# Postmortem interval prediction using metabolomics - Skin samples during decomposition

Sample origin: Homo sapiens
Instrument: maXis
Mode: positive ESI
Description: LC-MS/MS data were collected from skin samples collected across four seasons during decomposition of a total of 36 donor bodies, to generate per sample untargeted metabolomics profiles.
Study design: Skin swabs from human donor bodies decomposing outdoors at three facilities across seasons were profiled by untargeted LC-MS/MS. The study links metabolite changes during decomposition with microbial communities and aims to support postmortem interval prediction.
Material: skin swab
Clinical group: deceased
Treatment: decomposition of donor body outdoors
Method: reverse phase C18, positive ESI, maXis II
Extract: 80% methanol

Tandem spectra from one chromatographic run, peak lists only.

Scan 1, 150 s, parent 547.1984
(140.049,97); (163.077,91); (198.903,80); (215.021,61); (231.058,83); (233.082,284); (235.031,133); (335.032,49); (337.018,116); (337.098,999); (338.108,373); (339.112,140); (359.113,80); (365.138,66); (387.139,78); (512.076,91); (526.969,51); (545.148,70)

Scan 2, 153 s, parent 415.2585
(83.047,217); (89.065,626); (90.056,493); (133.085,493); (134.093,999); (170.957,217); (173.965,229); (177.111,975); (195.119,566); (221.138,493); (233.057,168); (233.081,433); (261.083,794); (283.163,602); (304.084,349); (327.190,590); (331.216,626); (342.125,217); (360.892,217); (361.030,638); (372.194,313); (379.341,217); (397.191,710); (412.096,614); (413.230,397)

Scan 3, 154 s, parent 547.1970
(205.084,45); (233.057,74); (233.082,45); (234.066,74); (261.116,48); (285.167,80); (299.159,53); (305.063,56); (335.145,47); (337.103,999); (338.085,155); (338.113,257); (339.092,41); (496.082,60)

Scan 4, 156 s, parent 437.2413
(133.026,184); (136.940,69); (161.098,40); (197.126,166); (207.071,126); (228.023,50); (243.073,224); (245.128,231); (251.089,325); (255.214,65); (276.111,188); (285.078,206); (287.078,65); (295.156,130); (305.048,260); (307.111,155); (308.708,65); (330.139,184); (337.067,97); (347.043,65); (367.667,65); (381.231,206); (389.092,242); (392.321,65); (407.742,65); (413.039,177); (419.137,123); (437.238,999)

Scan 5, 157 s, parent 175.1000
(111.052,110); (111.070,129); (139.075,222); (140.073,31); (157.109,48); (175.097,999)

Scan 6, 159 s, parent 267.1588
(105.025,232); (121.069,348); (121.090,252); (121.107,222); (189.085,227); (198.066,217); (205.189,328); (231.282,91); (249.113,999); (250.124,146); (254.818,91); (265.142,161)

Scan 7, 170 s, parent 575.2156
(181.047,68); (231.059,54); (233.080,235); (241.034,71); (250.070,69); (250.102,55); (261.045,70); (261.116,162); (263.113,76); (265.077,53); (267.111,137); (270.107,66); (270.143,59); (277.055,58); (282.079,103); (293.123,65); (337.110,530); (337.973,72); (347.109,59); (364.163,68); (365.059,66); (365.138,999); (366.109,61); (366.134,97); (367.120,65); (428.143,54); (451.108,59); (539.198,80)

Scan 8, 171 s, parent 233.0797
(157.064,95); (165.001,97); (175.070,104); (176.078,69); (233.077,999)

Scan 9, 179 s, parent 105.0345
(104.991,280); (105.035,999); (105.073,188)

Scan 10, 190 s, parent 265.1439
(105.030,380); (111.050,281); (131.894,149); (151.084,504); (153.112,157); (170.079,314); (173.033,347); (185.105,429); (187.120,404); (207.101,355); (209.109,363); (221.065,256); (225.013,289); (229.019,470); (232.269,149); (249.094,504); (249.114,999); (249.143,404); (256.846,157)

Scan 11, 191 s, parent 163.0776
(105.034,605); (141.936,73); (163.074,999)

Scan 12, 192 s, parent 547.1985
(101.062,50); (106.042,44); (181.052,144); (233.054,48); (233.074,124); (337.036,67); (337.106,999); (338.115,122); (343.086,72)

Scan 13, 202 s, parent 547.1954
(233.077,196); (337.104,999); (338.111,199)

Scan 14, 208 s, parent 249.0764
(129.055,602); (133.070,534); (189.049,307); (197.834,204); (205.092,999); (209.990,386); (232.959,579)

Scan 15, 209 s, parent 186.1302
(105.037,240); (127.096,250); (163.026,231); (163.081,278); (163.114,999); (164.128,245); (167.113,190); (181.121,481); (181.952,83)

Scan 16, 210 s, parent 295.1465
(105.030,659); (109.062,999); (115.076,454); (121.065,556); (127.067,670); (127.084,568); (169.057,659); (178.988,761); (184.111,715); (188.989,522); (210.117,659); (212.089,670); (233.194,511); (237.187,500); (237.226,466); (259.174,432); (278.222,602); (279.225,545); (289.063,352); (293.160,500)

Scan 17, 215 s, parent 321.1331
(205.091,61); (205.117,159); (215.788,58); (259.107,116); (261.184,75); (269.164,139); (285.193,142); (319.164,113); (321.135,999)

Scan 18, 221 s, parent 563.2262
(249.090,90); (249.114,277); (249.147,50); (250.112,44); (337.106,999); (338.108,122); (400.258,41)

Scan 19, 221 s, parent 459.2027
(89.060,225); (107.072,188); (118.093,252); (133.089,195); (144.081,244); (157.062,203); (160.993,214); (163.099,146); (221.135,173); (233.046,338); (233.076,999); (234.063,173); (248.094,173); (249.111,699); (249.154,195); (261.101,233); (288.106,203); (309.163,192); (363.074,184); (371.218,173); (372.237,173); (404.886,222); (405.245,188); (415.200,176); (436.223,173); (441.219,188); (443.153,248); (457.055,154)

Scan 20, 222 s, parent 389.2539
(125.098,79); (131.084,95); (149.018,118); (167.073,101); (173.143,87); (196.105,112); (215.019,110); (219.076,129); (225.084,95); (237.132,93); (272.074,79); (277.090,103); (279.064,79); (287.059,81); (289.091,103); (291.112,113); (305.069,163); (308.113,228); (319.078,107); (324.899,81); (337.093,155); (340.119,82); (351.058,109); (351.125,193); (357.131,135); (369.140,277); (387.142,82); (389.254,999)

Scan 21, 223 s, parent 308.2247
(98.059,283); (105.069,212); (111.034,80); (121.050,261); (127.078,292); (135.084,225); (159.079,177); (164.108,150); (165.093,168); (169.128,292); (179.097,221); (179.125,190); (181.121,221); (189.076,172); (199.088,203); (217.204,177); (227.145,168); (249.153,150); (262.217,234); (263.215,212); (267.182,177); (283.062,155); (289.132,124); (290.209,999); (291.134,190); (291.213,354); (292.225,203); (306.053,124)

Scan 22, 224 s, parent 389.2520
(87.038,129); (126.062,189); (149.006,96); (151.038,183); (193.091,160); (199.156,84); (209.078,208); (217.039,205); (217.080,999); (219.104,124); (222.112,104); (235.097,256); (239.112,124); (247.091,110); (277.116,98); (305.066,107); (309.110,149); (321.071,110); (337.128,166); (339.135,93); (344.197,121); (347.141,124); (354.122,132); (354.200,160); (355.188,110); (373.141,160); (387.177,256); (387.234,110)

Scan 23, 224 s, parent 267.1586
(108.046,170); (207.107,216); (209.026,134); (221.120,158); (231.135,140); (233.057,158); (248.234,121); (249.168,155); (250.187,134); (256.036,131); (265.172,149); (267.155,999)

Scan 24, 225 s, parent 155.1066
(84.002,47); (91.046,245); (93.074,180); (95.084,99); (98.074,226); (105.037,143); (107.085,125); (109.074,265); (109.101,343); (110.107,164); (111.049,146); (111.073,140); (113.082,140); (113.959,109); (116.018,140); (119.084,336); (120.033,65); (137.090,390); (155.110,999)

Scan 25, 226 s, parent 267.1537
(129.049,870); (183.107,666); (183.848,333); (195.109,333); (205.113,999); (215.120,777); (233.150,666)

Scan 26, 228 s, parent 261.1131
(104.877,268); (162.085,805); (193.015,373); (235.134,715); (240.045,581); (250.835,209); (252.924,999)

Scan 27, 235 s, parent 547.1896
(233.063,46); (233.083,119); (337.025,63); (337.104,999); (338.111,236)

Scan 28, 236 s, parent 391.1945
(137.096,95); (149.027,129); (157.087,109); (167.114,218); (175.092,121); (183.152,95); (189.130,99); (195.086,103); (199.119,99); (203.029,95); (203.114,125); (206.110,97); (213.114,192); (217.143,111); (227.133,117); (229.089,119); (231.123,117); (235.139,101); (245.133,190); (259.995,107); (277.221,119); (355.210,274); (370.032,103); (373.220,999); (374.229,121); (389.208,95); (389.244,99); (391.195,301)

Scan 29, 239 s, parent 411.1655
(125.065,122); (169.115,136); (175.043,177); (189.055,147); (209.112,214); (209.961,66); (257.071,159); (257.151,166); (277.173,206); (278.963,66); (291.086,221); (291.114,206); (312.216,147); (330.238,184); (331.191,107); (351.140,199); (352.148,85); (364.189,70); (366.255,173); (389.086,129); (390.167,100); (391.222,159); (392.292,214); (393.228,125); (394.124,144); (409.207,450); (409.249,380); (411.166,999)

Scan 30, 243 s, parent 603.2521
(261.109,315); (262.112,43); (365.135,999); (366.141,302); (367.139,50)

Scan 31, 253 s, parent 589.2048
(85.067,75); (97.023,74); (136.120,70); (149.045,48); (177.127,53); (219.089,76); (227.168,51); (237.087,50); (248.007,49); (261.117,71); (273.137,63); (275.059,162); (275.097,591); (276.097,77); (277.092,83); (291.136,48); (317.173,48); (332.147,55); (337.104,999); (338.111,160); (347.193,78); (365.128,74); (366.135,56); (422.156,56); (426.210,60); (487.322,50); (495.121,60); (573.335,62)

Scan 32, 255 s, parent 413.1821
(105.079,165); (107.043,203); (115.041,143); (145.100,178); (149.062,999); (175.086,130); (175.114,140); (183.101,135); (185.120,138); (193.083,340); (195.051,140); (202.973,150); (203.090,591); (209.167,143); (211.095,270); (227.128,203); (235.135,313); (247.125,183); (262.078,163); (295.184,193); (296.113,163); (307.116,263); (315.105,168); (343.213,148); (351.109,133); (372.077,168); (411.164,153); (411.283,173)

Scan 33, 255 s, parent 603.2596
(87.035,46); (107.088,40); (129.095,60); (131.084,41); (157.103,44); (160.088,52); (177.109,44); (182.104,41); (197.199,64); (205.066,41); (220.146,46); (231.117,57); (243.094,105); (243.177,46); (259.076,76); (259.099,93); (261.096,240); (262.117,97); (265.143,45); (301.104,48); (309.170,42); (337.057,62); (337.112,152); (344.180,57); (365.133,999); (366.140,268); (389.064,41); (418.135,42)

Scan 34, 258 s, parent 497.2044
(137.060,84); (161.132,84); (175.103,102); (175.148,81); (177.105,81); (179.001,84); (183.095,123); (229.121,86); (235.123,89); (259.094,308); (260.101,112); (261.107,999); (262.120,256); (271.088,112); (275.153,87); (297.126,117); (317.140,261); (319.652,115); (337.096,225); (341.209,94); (377.156,108); (437.152,97); (461.120,97); (470.050,86); (478.806,84); (495.205,107); (495.305,92); (497.203,737)

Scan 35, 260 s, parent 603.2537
(116.988,54); (133.090,42); (160.987,42); (218.150,44); (227.127,102); (237.160,46); (238.150,46); (246.091,52); (259.087,40); (261.106,192); (262.103,62); (289.128,50); (337.115,96); (339.226,42); (343.183,43); (363.209,72); (365.062,169); (365.136,999); (366.141,209); (367.143,62); (409.073,46); (440.288,41); (601.262,41); (601.361,55)

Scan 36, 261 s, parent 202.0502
(81.896,44); (142.088,44); (143.108,138); (147.990,46); (182.025,114); (202.048,999)

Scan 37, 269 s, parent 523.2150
(117.068,89); (129.072,65); (159.114,67); (163.086,65); (177.126,71); (201.103,118); (201.130,111); (219.100,64); (233.091,64); (238.948,69); (261.128,92); (283.129,81); (288.930,81); (298.958,65); (313.069,88); (344.162,95); (365.102,76); (368.965,135); (372.186,67); (387.151,82); (403.170,106); (463.184,339); (464.198,68); (481.210,74); (503.310,81); (505.366,89); (521.313,297); (523.221,999)

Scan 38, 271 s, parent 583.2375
(157.104,94); (159.124,76); (171.115,91); (180.046,90); (203.116,79); (221.115,90); (233.066,81); (237.137,120); (240.158,76); (251.134,79); (261.116,85); (267.155,175); (268.159,200); (275.125,81); (298.298,72); (337.103,153); (343.155,142); (375.118,85); (375.223,73); (377.116,79); (400.168,75); (404.108,76); (463.183,194); (523.226,200); (524.221,112); (572.292,84); (581.318,78); (583.241,999)

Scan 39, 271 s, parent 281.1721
(123.107,208); (163.032,140); (169.093,72); (178.193,68); (191.189,136); (209.181,186); (211.081,218); (216.031,183); (220.076,82); (221.080,150); (225.081,161); (226.102,179); (227.133,186); (235.148,147); (236.123,204); (247.222,197); (252.246,140); (263.164,240); (265.137,172); (265.197,161); (265.241,90); (267.037,222); (281.172,999)

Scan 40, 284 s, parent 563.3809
(149.054,67); (177.057,113); (215.062,72); (232.103,84); (247.095,59); (250.174,67); (251.121,65); (261.125,68); (261.145,62); (275.196,55); (305.128,58); (307.184,63); (337.003,62); (337.104,150); (337.211,64); (338.107,151); (350.114,57); (365.134,74); (369.139,67); (379.227,54); (383.237,57); (398.237,74); (493.283,62); (511.294,77); (525.194,75); (525.248,55); (561.317,184); (563.375,999)

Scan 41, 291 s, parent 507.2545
(133.074,101); (163.122,124); (183.147,154); (213.147,172); (261.092,372); (261.118,999); (262.125,119); (267.151,285); (269.136,207); (280.231,110); (301.096,108); (310.065,96); (314.224,133); (335.188,129); (336.986,108); (337.089,237); (352.215,96); (359.186,90); (359.217,131); (387.239,90); (391.197,115); (392.095,117); (427.296,108); (457.332,124); (481.137,140); (486.260,119); (487.206,140); (491.230,122)

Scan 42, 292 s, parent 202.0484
(93.068,999); (114.028,616); (160.834,316)

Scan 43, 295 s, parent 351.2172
(149.110,98); (151.094,50); (207.079,90); (207.136,29); (211.096,105); (252.096,32); (258.309,29); (265.188,56); (279.213,84); (281.208,74); (287.167,68); (307.207,45); (320.309,31); (321.110,93); (327.059,79); (333.196,98); (333.280,85); (335.189,58); (336.191,90); (336.265,82); (341.146,43); (349.161,24); (349.206,113); (351.212,999)

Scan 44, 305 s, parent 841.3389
(83.026,220); (97.058,198); (153.073,170); (167.083,381); (179.053,178); (181.069,192); (201.127,245); (237.130,295); (253.172,167); (279.166,406); (339.202,390); (357.216,184); (397.190,220); (399.218,398); (421.198,181); (427.027,203); (481.183,186); (523.246,209); (525.238,239); (541.255,220); (721.313,295); (762.266,172); (781.280,262); (781.329,999); (782.267,192); (782.331,253); (783.271,198); (803.506,178)

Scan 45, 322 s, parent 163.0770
(105.032,386); (106.032,92); (135.120,73); (145.098,103); (147.974,27); (163.076,999)

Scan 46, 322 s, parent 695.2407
(91.055,57); (95.046,56); (188.081,64); (250.152,65); (264.994,62); (269.072,83); (283.090,68); (293.221,57); (333.209,93); (335.235,58); (337.101,459); (337.234,91); (338.106,145); (365.141,71); (370.194,69); (377.221,72); (379.119,964); (380.010,106); (380.115,401); (381.033,64); (381.132,999); (382.130,381); (385.173,82); (413.267,64); (439.213,57); (609.371,80); (661.417,58); (693.198,62)

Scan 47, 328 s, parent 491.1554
(105.032,772); (149.063,973); (160.994,412); (165.028,120); (171.154,122); (175.076,109); (209.126,122); (215.028,203); (267.053,486); (285.066,353); (326.169,144); (334.101,999); (335.161,266); (337.215,172); (341.201,116); (345.071,222); (353.076,144); (357.234,116); (371.076,260); (371.107,122); (372.059,124); (373.218,275); (389.045,120); (389.101,153); (401.143,148); (446.365,140); (475.116,729); (476.094,323)

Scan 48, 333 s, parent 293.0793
(106.040,22); (113.096,27); (137.063,24); (149.058,51); (150.039,20); (150.057,29); (159.814,9); (160.974,44); (165.109,19); (175.838,15); (221.132,20); (252.182,31); (259.207,25); (261.050,9); (275.199,44); (277.221,38); (277.813,7); (291.179,20); (291.195,21); (293.076,999)

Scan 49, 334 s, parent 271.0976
(75.891,56); (105.033,155); (141.012,62); (147.119,161); (149.001,40); (149.058,999); (150.066,192); (151.109,90); (160.980,164); (160.996,161); (191.107,71); (197.015,264); (211.214,121); (215.016,152); (219.074,202); (229.026,143); (235.204,161); (238.971,195); (240.209,118); (242.211,56); (267.058,177)

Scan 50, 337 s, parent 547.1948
(233.079,148); (337.104,999); (338.107,200)

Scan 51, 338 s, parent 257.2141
(110.106,579); (132.891,204); (141.119,579); (159.087,704); (163.066,999); (175.097,636); (182.126,409); (183.200,204); (194.060,204); (202.086,204); (239.129,602); (239.146,636); (240.140,636)
